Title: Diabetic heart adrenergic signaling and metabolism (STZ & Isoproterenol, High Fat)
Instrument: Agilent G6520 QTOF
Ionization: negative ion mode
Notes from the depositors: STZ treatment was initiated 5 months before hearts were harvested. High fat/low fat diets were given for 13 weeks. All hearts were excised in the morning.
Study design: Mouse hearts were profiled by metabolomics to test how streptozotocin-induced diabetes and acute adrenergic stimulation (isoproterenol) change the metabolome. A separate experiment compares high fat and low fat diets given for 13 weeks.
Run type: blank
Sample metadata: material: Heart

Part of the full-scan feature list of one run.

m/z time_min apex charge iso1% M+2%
555.266 2.38 1.7e3 - - -
673.340 2.38 1.7e3 - - -
675.334 2.38 1.6e3 - - -
657.330 2.38 1.6e3 - - -
481.224 2.38 1.6e3 - - -
671.332 2.38 1.6e3 - - -
733.367 2.38 1.5e3 - - -
597.303 2.38 1.5e3 - - -
643.317 2.38 1.5e3 - - -
327.032 2.38 1.5e3 - - -
823.405 2.38 1.5e3 - - -
719.342 2.38 1.5e3 - - -
749.374 2.38 1.5e3 1 43 -
755.351 2.38 1.4e3 - - -
763.374 2.38 1.3e3 - - -
495.227 2.38 1.3e3 - - -
779.368 2.38 1.3e3 - - -
331.268 2.39 1.0e4 1 21 -
258.922 2.39 6.6e3 - - -
211.080 2.39 5.4e3 1 20 -
93.035 2.39 4.2e3 - - -
313.080 2.39 1.6e3 - - -
585.306 2.39 1.4e3 - - -
463.210 2.39 1.4e3 - - -
391.289 2.41 1.1e4 1 26 -
426.359 2.41 6.2e3 1 30 -
59.015 2.41 4.2e3 - - -
417.322 2.41 3.7e3 1 27 -
289.059 2.41 3.1e3 - - -
297.047 2.41 2.2e3 - - -
406.161 2.41 2.2e3 - - -
336.328 2.43 4.4e4 1 25 -
996.010 2.43 8.1e3 1 30 -
727.994 2.44 1.6e3 - - -
157.123 2.44 1.5e3 - - -
248.974 2.76 1.4e3 - - -
194.907 2.86 2.2e3 - - -
165.040 2.87 1.8e3 - - -
562.379 2.91 1.9e3 1 54 -
590.410 2.96 1.4e3 - - -
421.227 2.99 7.7e4 1 23 8
477.325 3.04 1.4e3 - - -
368.977 3.06 4.0e4 1 8 -
412.967 3.06 5.4e3 1 10 -
168.990 3.07 2.2e3 - - -
293.178 3.11 3.2e3 - - -
279.164 3.16 2.5e3 - - -
309.175 3.16 2.0e3 - - -
318.981 3.16 2.0e3 - - -
353.199 3.16 1.5e3 - - -
364.359 3.19 1.9e3 - - -
371.066 3.22 1.5e3 1 31 30
426.969 3.24 3.6e4 1 10 6
265.148 3.26 1.2e4 1 14 8
339.201 3.26 2.1e3 - - -
297.048 3.29 3.1e3 - - -
207.139 3.31 7.7e3 1 16 -
268.983 3.31 4.4e3 - - -
325.185 3.34 2.7e4 1 22 7
311.169 3.42 4.8e4 1 19 7
183.012 3.42 2.0e3 - - -
297.153 3.52 2.3e4 1 20 7
505.358 3.52 1.5e3 - - -
194.907 3.69 2.4e3 - - -
251.096 3.84 4.2e3 1 13 -
248.974 3.94 1.9e3 - - -
635.210 4.00 2.3e3 - - -
311.295 4.02 2.3e3 - - -
339.306 4.05 1.6e3 - - -
442.136 4.08 1.6e3 - - -
281.249 4.13 2.5e3 - - -
406.158 4.15 1.9e3 - - -
465.131 4.15 1.6e3 - - -
239.060 4.17 6.6e3 - - -
793.167 4.17 5.8e3 1 73 93
223.029 4.18 7.7e3 - - -
165.041 4.18 6.4e3 - - -
207.070 4.20 6.5e3 - - -
149.010 4.20 2.2e3 - - -
599.234 4.20 1.7e3 - - -
283.265 4.23 3.1e5 1 19 2
367.246 4.23 2.8e3 - - -
443.132 4.23 2.0e3 - - -
240.060 4.23 1.9e3 - - -
311.290 4.23 1.5e3 - - -
269.249 4.25 1.5e4 1 19 -
313.080 4.25 1.9e3 1 29 -
255.233 4.27 1.9e5 1 18 2
337.313 4.27 2.7e3 - - -
298.249 4.27 2.0e3 - - -
224.030 4.27 1.7e3 - - -
636.211 4.27 1.5e3 - - -
271.103 4.30 1.5e3 - - -
297.245 4.33 9.5e3 - - -
174.032 4.35 2.7e3 - - -
325.030 4.37 1.8e3 - - -
249.038 4.37 1.4e3 - - -
241.218 4.38 1.6e4 1 21 -
255.133 4.38 5.6e3 - - -
297.045 4.38 1.5e3 1 33 34
198.075 4.42 2.8e3 1 20 -
176.044 4.43 2.3e3 - - -
267.233 4.43 1.8e3 - - -
311.295 4.45 3.2e3 1 28 -
234.042 4.45 1.4e3 - - -
227.202 4.48 3.3e4 1 16 2
1037.073 4.48 2.3e3 - - -
156.065 4.52 5.1e3 - - -
211.080 4.52 2.1e3 - - -
371.068 4.52 1.6e3 - - -
289.059 4.52 1.4e3 - - -
116.073 4.53 8.0e5 1 7 -
519.111 4.53 1.8e3 - - -
93.035 4.53 1.5e3 - - -
247.043 4.58 3.1e3 - - -
285.100 4.60 1.5e3 - - -
325.033 4.63 1.7e3 - - -
213.186 4.66 4.4e3 - - -
299.202 4.68 1.5e3 - - -
269.214 4.70 4.9e3 1 22 -
287.003 4.76 1.6e3 - - -
299.258 4.78 1.9e3 1 28 -
199.170 4.90 4.4e3 - - -
248.973 4.91 1.5e3 - - -
371.066 5.18 2.4e3 1 30 23
293.178 5.18 2.1e3 - - -
959.974 5.26 1.5e3 - - -
171.139 5.51 2.5e3 - - -
285.100 5.63 1.4e3 - - -
157.124 5.99 3.1e4 1 10 -
194.907 6.34 2.6e3 - - -
143.108 6.69 3.0e3 - - -
110.978 6.75 3.0e3 - - -
116.963 7.22 1.4e3 - - -
211.080 7.33 1.3e3 - - -
165.041 7.43 1.6e3 - - -
313.079 7.47 1.5e3 - - -
289.061 7.50 1.4e3 - - -
270.208 7.52 3.5e3 1 23 -
223.028 7.52 3.3e3 - - -
129.092 7.52 1.9e3 - - -
285.100 7.52 1.3e3 - - -
283.265 7.53 2.4e3 - - -
867.186 7.62 2.3e3 1 71 -
239.060 7.67 3.4e3 - - -
807.990 7.67 1.7e3 - - -
313.081 7.67 1.6e3 - - -
870.184 7.67 1.4e3 - - -
869.184 7.72 2.1e3 - - -
175.043 7.87 1.3e4 - - -
232.924 8.03 1.4e3 - - -
115.077 8.06 2.7e3 - - -
171.103 8.08 1.5e3 - - -
211.080 8.20 1.5e3 - - -
278.154 8.25 3.1e3 1 27 42
245.103 8.26 2.0e3 - - -
242.177 8.28 1.2e5 1 15 2
300.135 8.28 2.8e3 1 27 34
225.150 8.28 2.4e3 - - -
264.159 8.30 3.6e3 - - -
289.060 8.46 1.3e3 - - -
136.892 8.56 1.6e3 - - -
245.103 8.59 1.6e3 - - -
228.161 8.66 3.1e3 1 15 -
121.030 8.86 2.6e3 - - -
233.001 9.14 1.5e3 - - -
214.145 9.19 3.6e3 - - -
194.913 9.27 1.4e3 - - -
571.498 9.34 1.6e3 - - -
233.003 9.36 1.4e3 - - -
136.892 9.51 1.4e3 - - -
122.968 9.67 5.2e3 - - -
188.940 9.79 3.1e3 - - -
246.898 9.79 2.1e3 - - -
233.004 9.84 1.3e3 - - -
180.927 9.87 1.7e3 - - -
198.893 9.90 1.9e3 - - -
258.848 9.92 1.5e3 - - -
256.851 9.95 1.6e3 - - -
94.925 10.09 2.3e3 - - -
136.892 10.12 2.4e3 - - -
150.887 10.12 2.1e3 - - -
152.883 10.12 1.8e3 - - -
268.801 10.14 2.3e3 - - -
247.042 10.14 2.2e3 - - -
270.798 10.14 1.5e3 - - -
232.925 10.15 5.1e3 1 22 17
208.935 10.15 3.2e3 1 15 54
92.929 10.15 2.9e3 - - -
312.909 10.15 2.2e3 - - -
330.921 10.15 1.6e3 1 23 44
314.906 10.15 1.5e3 - - -
442.136 10.15 1.4e3 - - -
258.921 10.17 6.2e3 - - -
336.898 10.17 1.4e3 - - -
248.973 10.17 1.4e3 - - -
194.906 10.19 1.7e3 - - -
266.805 10.20 1.6e3 - - -
286.912 10.22 1.7e3 - - -
198.892 10.27 1.6e3 - - -
256.852 10.27 1.5e3 - - -
238.886 10.35 1.4e3 - - -
188.940 10.45 3.6e3 - - -
198.893 10.47 1.7e3 - - -
246.898 10.50 2.1e3 - - -
141.017 10.53 4.9e3 - - -
176.983 10.53 1.4e3 - - -
116.966 10.57 2.6e3 - - -
122.968 10.62 4.7e3 - - -
180.927 10.63 1.6e3 - - -
180.928 10.75 1.5e3 - - -
966.000 10.80 2.4e3 1 27 -
255.233 11.00 1.9e3 - - -
247.045 11.02 1.5e3 - - -
128.036 11.13 3.4e3 - - -
195.811 11.18 1.4e3 - - -
441.133 11.46 3.6e3 1 40 -
442.134 11.65 1.4e3 - - -
325.028 11.78 1.6e3 - - -
274.052 11.78 1.3e3 - - -
247.043 11.84 2.6e3 - - -
443.132 11.89 2.0e3 - - -
442.134 11.96 1.4e3 - - -
345.090 12.14 1.4e3 - - -
247.043 12.23 2.2e3 - - -
421.227 12.59 1.3e3 - - -
136.936 12.71 1.4e3 - - -
197.808 12.87 1.5e3 - - -
443.131 13.20 1.3e3 - - -
210.932 13.47 2.0e3 - - -
288.910 13.88 2.4e3 - - -
258.921 13.90 2.5e3 - - -
487.282 14.08 1.4e3 - - -
214.915 14.70 1.5e3 - - -
272.885 14.88 1.6e3 - - -
272.883 15.11 1.4e3 - - -
194.907 15.16 4.5e3 - - -
461.275 15.28 1.6e3 - - -
207.070 15.44 2.1e3 - - -
489.281 15.58 1.3e3 - - -
272.884 15.59 1.7e3 - - -
447.275 15.94 1.5e3 - - -
196.904 16.07 1.5e3 - - -
272.886 16.27 1.4e3 - - -
287.912 16.55 1.4e3 - - -
268.903 17.12 1.4e3 - - -
287.913 17.47 2.0e3 - - -
174.955 17.55 1.4e3 - - -
434.298 17.81 1.5e3 - - -
268.902 17.93 1.5e3 - - -
174.957 17.93 1.5e3 - - -
272.884 17.96 1.7e3 - - -
449.291 18.03 1.6e3 - - -
461.273 18.10 2.9e3 - - -
196.904 18.10 2.2e3 - - -
286.913 18.18 1.1e4 - - -
234.923 18.19 5.0e3 - - -
487.284 18.19 2.4e3 - - -
172.958 18.23 1.1e4 - - -
156.946 18.23 1.6e3 - - -
198.955 18.29 2.1e3 - - -
173.958 18.33 1.4e3 - - -
433.296 18.34 3.8e3 - - -
366.887 18.36 1.4e3 - - -
463.272 18.56 1.3e3 - - -
214.915 18.59 2.6e3 1 20 -
232.925 18.68 3.1e4 - - -
194.909 18.68 3.1e3 - - -
364.890 18.68 2.3e3 1 23 -
312.906 18.71 1.6e3 - - -
288.910 18.73 5.7e3 - - -
292.892 18.74 4.7e3 - - -
154.948 18.76 7.2e3 - - -
136.937 18.79 2.9e3 - - -
310.903 18.84 3.0e3 - - -
258.922 18.86 4.0e3 1 19 16
210.932 18.86 3.1e3 - - -
489.280 18.86 1.7e3 - - -
407.281 18.89 3.7e3 - - -
233.925 18.92 5.3e3 - - -
336.899 18.92 2.3e3 - - -
208.935 18.94 6.1e3 - - -
487.296 19.02 2.5e3 - - -
317.999 19.06 2.4e3 - - -
396.972 19.06 2.2e3 - - -
111.002 19.06 1.5e3 - - -
137.044 19.07 5.9e4 - - -
119.036 19.07 2.2e4 - - -
240.021 19.07 2.5e3 - - -
136.040 19.07 1.7e3 - - -
133.029 19.07 1.4e3 - - -
241.018 19.09 1.0e4 - - -
318.996 19.09 8.8e3 1 12 9
74.038 19.09 4.7e3 - - -
198.971 19.09 2.6e3 - - -
175.060 19.11 4.6e3 1 19 -
461.285 19.12 2.5e3 1 35 45
122.983 19.14 1.7e3 - - -
489.291 19.14 1.3e3 - - -
449.291 19.22 1.3e3 - - -
433.297 19.26 3.4e3 - - -
156.947 19.26 1.5e3 - - -
208.935 19.27 6.6e3 - - -
286.913 19.29 1.1e4 1 17 -
407.283 19.31 3.3e3 1 34 -
487.284 19.31 2.2e3 - - -
274.881 19.31 1.4e3 - - -
292.893 19.34 4.5e3 - - -
461.272 19.34 2.4e3 - - -
366.886 19.37 1.4e3 - - -
265.043 19.42 2.3e4 - - -
264.041 19.42 1.5e3 - - -
96.971 19.44 2.2e3 - - -
289.034 19.44 1.9e3 - - -
259.022 19.46 2.4e3 - - -
138.971 19.46 1.4e3 - - -
288.911 19.47 5.4e3 - - -
174.956 19.54 1.6e3 - - -
116.072 19.54 1.4e3 - - -
407.281 19.55 3.5e3 - - -
154.949 19.57 7.0e3 - - -
263.004 19.59 1.5e3 - - -
118.943 19.60 3.3e3 - - -
309.102 19.65 2.0e3 - - -
489.276 19.65 1.4e3 - - -
366.926 19.70 3.5e3 - - -
288.944 19.74 1.0e4 1 16 11
270.938 19.74 1.9e3 - - -
198.955 19.77 4.5e3 - - -
257.926 19.77 1.7e3 - - -
207.070 19.80 1.8e3 1 15 -
310.903 19.84 3.4e3 - - -
232.925 19.90 3.2e4 - - -
287.918 19.95 1.8e3 - - -
263.006 19.99 1.3e3 - - -
346.054 20.02 2.0e3 - - -
361.075 20.04 4.9e4 - - -
383.057 20.04 3.1e3 - - -
419.034 20.04 1.7e3 - - -
360.074 20.05 6.2e3 - - -
346.058 20.07 1.7e3 - - -
174.959 20.12 1.4e3 - - -
287.914 20.15 1.9e3 - - -
112.938 20.28 1.0e4 - - -
121.030 20.33 2.5e3 - - -
165.020 20.33 1.4e3 - - -
233.925 20.42 5.7e3 - - -
207.069 20.47 1.4e3 - - -
364.890 20.48 2.7e3 - - -
174.956 20.65 1.6e3 - - -
983.997 20.65 1.3e3 - - -
234.923 20.72 5.2e3 1 15 -
288.911 20.78 5.3e3 - - -
210.932 20.88 3.2e3 - - -
214.915 20.95 2.7e3 - - -
366.890 20.96 1.7e3 - - -
362.051 21.01 2.4e3 1 20 -
287.913 21.01 1.9e3 - - -
116.931 21.10 7.6e3 - - -
273.884 21.11 5.7e3 - - -
192.912 21.11 2.3e3 - - -
194.907 21.13 3.8e4 - - -
272.884 21.13 2.5e4 - - -
176.896 21.13 9.2e3 1 22 12
195.907 21.13 6.3e3 - - -
350.862 21.13 5.9e3 1 27 32
134.895 21.15 1.5e4 1 13 35
196.905 21.15 4.6e3 - - -
159.893 21.15 1.9e3 - - -
274.882 21.16 4.1e3 1 20 -
270.894 21.18 1.6e3 - - -
174.956 21.20 1.6e3 - - -
116.959 21.40 1.6e3 - - -
257.925 21.48 1.8e3 - - -
287.912 21.71 1.9e3 - - -
174.955 21.74 1.7e3 - - -
263.006 21.78 1.6e3 - - -
275.018 21.89 6.9e3 1 10 -
174.957 22.01 1.6e3 - - -
292.892 22.11 5.5e3 - - -
372.971 22.26 1.1e4 1 20 12
742.068 22.26 3.0e3 1 31 -
620.020 22.26 2.4e3 1 21 -
191.020 22.27 2.0e4 1 8 -
197.040 22.27 1.5e4 - - -
378.991 22.27 8.4e3 1 15 11
294.994 22.27 6.1e3 1 13 -
111.010 22.27 4.9e3 - - -
301.015 22.27 4.0e3 - - -
456.969 22.27 2.0e3 - - -
116.026 22.29 4.2e3 - - -
301.013 22.29 3.7e3 - - -
371.975 22.29 3.1e3 - - -
450.949 22.29 2.7e3 - - -
377.994 22.29 2.5e3 - - -
293.996 22.29 1.5e3 - - -
983.998 22.36 1.3e3 - - -
156.947 22.37 1.5e3 - - -
288.910 22.52 4.4e3 - - -
196.975 22.54 1.5e3 - - -
